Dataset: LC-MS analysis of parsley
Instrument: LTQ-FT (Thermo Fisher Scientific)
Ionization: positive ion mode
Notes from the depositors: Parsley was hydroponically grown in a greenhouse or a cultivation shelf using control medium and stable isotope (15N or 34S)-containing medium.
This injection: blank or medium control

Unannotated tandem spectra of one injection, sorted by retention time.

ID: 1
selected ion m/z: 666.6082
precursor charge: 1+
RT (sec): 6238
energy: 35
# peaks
311.2568 [26]
338.3021 [13]
375.8799 [13]
409.3332 [15]
417.1761 [12]
492.4345 [12]
494.4889 [24]
506.5091 [20]
534.3550 [16]
536.4630 [29]
604.5165 [14]
606.4388 [24]
610.2902 [14]
617.6237 [21]
620.4838 [17]
630.7993 [30]
648.4495 [100]
649.5065 [28]
END

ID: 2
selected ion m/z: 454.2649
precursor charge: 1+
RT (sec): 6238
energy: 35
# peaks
181.2242 [20]
223.1213 [20]
280.0544 [25]
283.0851 [21]
309.8911 [16]
322.0582 [36]
352.1620 [37]
366.2868 [100]
368.3148 [21]
376.2336 [30]
380.3015 [57]
382.2738 [20]
394.3920 [70]
396.2086 [16]
408.3090 [33]
423.4785 [28]
436.3830 [96]
437.2108 [16]
END

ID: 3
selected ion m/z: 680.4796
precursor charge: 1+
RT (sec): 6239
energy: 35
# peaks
419.2094 [24]
463.1780 [19]
475.4415 [19]
493.2080 [29]
509.5587 [18]
519.4260 [22]
551.2960 [36]
589.6636 [22]
591.4595 [17]
593.3589 [42]
606.6514 [22]
607.3700 [51]
617.2200 [20]
620.1179 [15]
621.4698 [57]
649.3119 [22]
662.3837 [25]
663.4354 [100]
END

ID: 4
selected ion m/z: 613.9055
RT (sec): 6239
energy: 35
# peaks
267.0966 [26]
283.0388 [16]
354.9789 [36]
356.0679 [90]
357.0959 [78]
358.0862 [100]
381.1039 [17]
391.2703 [23]
423.4288 [16]
441.2574 [17]
481.3587 [22]
525.2687 [28]
539.3163 [20]
553.4533 [42]
555.5197 [21]
569.5784 [16]
595.3339 [31]
596.3253 [33]
END

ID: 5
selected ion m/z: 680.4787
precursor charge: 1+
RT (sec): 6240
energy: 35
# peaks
379.3133 [16]
406.3544 [12]
448.3503 [11]
520.3375 [11]
550.2072 [12]
587.4687 [10]
592.6229 [32]
605.8528 [22]
606.5293 [10]
608.2439 [11]
613.5561 [15]
620.2852 [22]
622.2903 [9]
631.5342 [11]
632.5005 [9]
634.3909 [11]
661.4974 [11]
662.4891 [100]
END

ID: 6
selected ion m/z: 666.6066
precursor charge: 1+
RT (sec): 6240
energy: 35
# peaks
245.2725 [12]
283.3134 [19]
364.3087 [11]
426.1511 [15]
515.3425 [14]
534.5765 [25]
536.4050 [11]
571.4216 [17]
578.4397 [12]
579.3489 [13]
581.6135 [15]
606.4420 [57]
608.4099 [17]
610.3184 [19]
617.5009 [44]
635.3397 [13]
648.4478 [100]
649.5429 [26]
END

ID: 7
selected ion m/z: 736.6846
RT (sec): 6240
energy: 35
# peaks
237.0070 [18]
365.2990 [22]
546.4380 [15]
562.4765 [32]
564.5755 [15]
576.3366 [19]
604.4649 [16]
643.5444 [20]
648.5456 [23]
649.3510 [18]
662.4440 [24]
663.4570 [25]
676.4006 [62]
678.3952 [29]
687.0815 [38]
700.9906 [20]
718.5196 [100]
719.3411 [58]
END

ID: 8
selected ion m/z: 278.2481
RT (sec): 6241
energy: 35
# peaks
80.9718 [10]
81.9321 [21]
95.0631 [23]
106.0016 [12]
108.8759 [14]
109.9321 [91]
121.0418 [16]
124.0368 [74]
138.0905 [35]
152.0751 [39]
166.1022 [41]
180.1325 [25]
194.0954 [18]
208.2596 [21]
222.1371 [13]
236.2255 [23]
250.3129 [100]
260.3057 [63]
END

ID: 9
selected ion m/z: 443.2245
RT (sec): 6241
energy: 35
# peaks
181.0456 [35]
191.1399 [30]
197.0265 [39]
237.0787 [36]
239.0703 [22]
253.2554 [24]
255.1292 [83]
267.1809 [21]
283.1538 [39]
295.1842 [54]
311.1928 [68]
317.1156 [26]
331.0910 [37]
369.0448 [100]
383.1461 [56]
385.1422 [48]
411.2471 [33]
425.1376 [52]
END

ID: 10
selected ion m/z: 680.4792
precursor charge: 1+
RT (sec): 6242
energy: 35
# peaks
410.4780 [10]
448.2670 [9]
458.4297 [9]
492.5681 [11]
506.1435 [12]
506.9239 [9]
522.8414 [10]
560.8041 [15]
618.5975 [10]
620.6715 [24]
621.3485 [11]
622.1857 [10]
631.0146 [12]
648.7062 [24]
649.4357 [10]
661.5024 [30]
662.4367 [100]
663.3716 [9]
END

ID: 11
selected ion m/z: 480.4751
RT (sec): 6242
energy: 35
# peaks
223.2707 [8]
279.0721 [7]
292.8249 [10]
362.2532 [8]
365.1807 [8]
366.2172 [7]
379.2883 [9]
392.0205 [15]
393.2451 [16]
406.3107 [17]
419.4189 [30]
420.3488 [41]
421.5096 [21]
422.2709 [31]
423.2339 [15]
445.2655 [10]
462.3351 [100]
463.2475 [29]
END

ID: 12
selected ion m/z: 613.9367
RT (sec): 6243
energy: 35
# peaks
266.7648 [22]
267.8170 [17]
351.1863 [21]
355.0820 [39]
355.9940 [77]
357.1887 [100]
358.0678 [54]
423.3312 [15]
425.3404 [15]
441.3301 [16]
465.4057 [20]
483.3052 [16]
513.4621 [19]
525.3638 [16]
553.4297 [57]
555.4060 [32]
595.3868 [47]
596.2794 [55]
END
